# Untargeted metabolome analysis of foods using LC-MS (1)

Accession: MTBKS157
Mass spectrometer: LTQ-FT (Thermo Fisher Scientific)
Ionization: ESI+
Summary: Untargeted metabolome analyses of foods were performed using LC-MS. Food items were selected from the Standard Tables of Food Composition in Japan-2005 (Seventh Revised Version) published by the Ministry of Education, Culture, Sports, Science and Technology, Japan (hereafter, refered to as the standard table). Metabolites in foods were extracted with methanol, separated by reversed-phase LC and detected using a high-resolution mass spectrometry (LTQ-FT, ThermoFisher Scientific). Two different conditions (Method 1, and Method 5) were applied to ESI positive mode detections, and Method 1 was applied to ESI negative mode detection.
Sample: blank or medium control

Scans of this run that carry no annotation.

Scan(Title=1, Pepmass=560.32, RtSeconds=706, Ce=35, peakList=[(538.27, 100), (513.38, 79), (423.66, 41), (524.18, 36)])

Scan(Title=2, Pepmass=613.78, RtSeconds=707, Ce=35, peakList=[(595.71, 100), (604.75, 38), (275.04, 15), (461.90, 9)])

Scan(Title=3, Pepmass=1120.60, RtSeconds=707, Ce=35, peakList=[(841.57, 100), (975.36, 56)])

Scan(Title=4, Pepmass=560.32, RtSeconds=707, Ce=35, peakList=[(465.98, 100), (466.95, 65), (385.00, 35), (464.19, 33), (541.86, 31)])

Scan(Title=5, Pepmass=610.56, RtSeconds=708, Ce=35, peakList=[(505.48, 100), (313.48, 63), (190.21, 43), (257.05, 42), (267.08, 39), (498.85, 38), (475.20, 37), (551.53, 37), (610.92, 19)])

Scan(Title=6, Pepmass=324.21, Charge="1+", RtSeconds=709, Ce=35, peakList=[(269.21, 100), (268.13, 41), (213.17, 12), (212.26, 11), (130.04, 5), (265.18, 4), (258.39, 3), (279.99, 3)])

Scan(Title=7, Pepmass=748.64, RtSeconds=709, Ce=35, peakList=[(386.04, 100)])

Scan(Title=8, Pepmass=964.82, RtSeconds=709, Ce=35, peakList=[(467.98, 100)])

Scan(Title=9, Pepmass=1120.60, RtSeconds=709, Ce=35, peakList=[(1066.74, 100), (990.06, 25)])

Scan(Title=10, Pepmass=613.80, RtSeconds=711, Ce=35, peakList=[(533.11, 100)])

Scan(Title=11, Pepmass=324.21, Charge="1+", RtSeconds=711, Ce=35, peakList=[(269.21, 100), (268.55, 28), (213.00, 6), (284.01, 5)])

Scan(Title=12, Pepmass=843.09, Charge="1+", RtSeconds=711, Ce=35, peakList=[(365.60, 100), (794.72, 65)])

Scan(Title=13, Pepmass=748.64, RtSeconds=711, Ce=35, peakList=[(690.38, 100)])

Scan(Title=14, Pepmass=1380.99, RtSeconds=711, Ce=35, peakList=[(515.94, 100), (1353.19, 25)])

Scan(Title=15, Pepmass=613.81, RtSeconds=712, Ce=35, peakList=[(594.91, 100), (504.19, 97)])

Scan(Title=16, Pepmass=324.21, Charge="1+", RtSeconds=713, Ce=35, peakList=[(269.23, 100), (268.18, 12), (287.26, 5)])

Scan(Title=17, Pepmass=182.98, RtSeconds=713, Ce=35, peakList=[(141.89, 100), (159.90, 5)])

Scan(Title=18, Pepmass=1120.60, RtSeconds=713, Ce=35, peakList=[(1103.40, 100), (976.05, 97), (990.38, 91)])

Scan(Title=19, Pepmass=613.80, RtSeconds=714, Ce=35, peakList=[(492.78, 100), (572.70, 57)])

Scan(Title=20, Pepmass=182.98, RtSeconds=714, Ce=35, peakList=[(141.87, 100)])

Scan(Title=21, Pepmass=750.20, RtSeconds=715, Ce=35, peakList=[(723.00, 100), (730.67, 20), (622.67, 11)])

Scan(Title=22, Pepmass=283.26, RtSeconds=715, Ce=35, peakList=[(265.19, 100), (247.30, 24), (149.09, 17), (133.11, 15), (226.97, 8), (177.01, 8), (109.00, 8), (242.12, 6), (241.14, 5), (225.24, 4), (239.34, 4), (82.98, 4), (221.14, 4), (153.25, 4)])

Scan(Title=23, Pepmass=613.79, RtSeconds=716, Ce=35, peakList=[(300.17, 100), (613.92, 58), (573.16, 50), (605.78, 21)])

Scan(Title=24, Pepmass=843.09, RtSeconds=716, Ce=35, peakList=[(789.48, 100)])

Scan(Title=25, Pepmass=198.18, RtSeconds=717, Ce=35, peakList=[(156.92, 100), (110.94, 98), (163.29, 52), (107.01, 47), (180.90, 36), (121.07, 33), (124.66, 31), (66.84, 30), (92.86, 24), (78.87, 19), (154.11, 16), (110.02, 15), (84.78, 14), (95.16, 10)])

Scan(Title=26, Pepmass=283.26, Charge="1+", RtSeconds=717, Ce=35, peakList=[(265.45, 100), (247.62, 26), (168.92, 24), (150.75, 23), (138.93, 18), (149.02, 15), (236.89, 14), (88.91, 13), (242.25, 11), (241.23, 5)])

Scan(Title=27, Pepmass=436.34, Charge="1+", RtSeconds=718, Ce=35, peakList=[(391.04, 100)])

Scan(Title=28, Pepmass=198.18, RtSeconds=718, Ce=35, peakList=[(156.86, 100), (180.07, 48), (96.96, 42), (82.96, 40), (128.04, 23), (68.91, 22), (92.91, 21), (114.07, 16), (121.07, 14), (95.05, 14), (111.08, 14), (78.85, 12), (66.98, 12), (170.07, 10)])

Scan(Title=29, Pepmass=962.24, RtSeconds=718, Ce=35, peakList=[(947.44, 100)])

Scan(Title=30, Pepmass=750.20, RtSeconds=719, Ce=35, peakList=[(720.47, 100)])
